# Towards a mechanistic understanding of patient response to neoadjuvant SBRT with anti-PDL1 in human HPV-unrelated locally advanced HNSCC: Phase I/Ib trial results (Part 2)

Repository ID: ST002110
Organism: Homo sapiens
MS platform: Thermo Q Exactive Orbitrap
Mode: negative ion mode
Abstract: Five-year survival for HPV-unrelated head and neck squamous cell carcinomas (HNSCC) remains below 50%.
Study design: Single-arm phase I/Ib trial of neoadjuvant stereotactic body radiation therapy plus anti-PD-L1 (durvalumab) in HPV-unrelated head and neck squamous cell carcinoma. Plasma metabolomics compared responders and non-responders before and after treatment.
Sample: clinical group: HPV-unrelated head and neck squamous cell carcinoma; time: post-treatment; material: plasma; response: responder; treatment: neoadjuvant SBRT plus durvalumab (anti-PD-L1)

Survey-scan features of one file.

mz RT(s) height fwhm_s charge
177.859 78 6.2e3 10 -
99.007 79 1.1e4 3 -
201.076 79 8.0e3 18 -
263.048 80 6.1e3 11 -
110.969 81 7.0e3 27 -
243.123 81 6.2e3 4 -
185.154 81 5.6e3 10 -
96.027 81 5.1e3 5 -
142.995 81 5.0e3 3 -
325.818 81 4.8e3 8 -
177.077 81 4.5e3 4 -
178.050 81 3.7e4 10 -
348.000 81 3.2e4 43 -
172.957 81 2.8e4 36 -
232.059 81 1.8e4 16 -
147.044 81 1.5e4 14 -
180.859 81 9.7e3 26 -
290.775 81 6.5e3 15 -
176.046 81 5.9e3 12 -
155.864 81 5.9e3 3 -
201.025 81 5.2e3 5 -
130.086 81 5.0e3 3 -
111.044 81 5.0e3 3 -
127.022 81 4.2e3 3 -
180.066 82 9.4e3 16 -
123.038 82 6.3e3 6 -
140.071 82 5.2e3 7 -
108.027 82 5.4e3 7 -
151.014 82 5.2e3 7 -
148.014 82 5.2e3 5 -
86.006 83 5.5e3 8 -
131.035 84 1.3e4 10 -
99.007 84 1.2e4 2 -
126.864 84 6.3e3 6 -
116.070 84 4.8e3 5 -
146.071 84 4.6e3 11 -
190.050 84 4.5e3 4 -
88.987 85 7.2e4 34 -
106.003 85 6.2e3 7 -
72.992 85 8.2e4 47 -
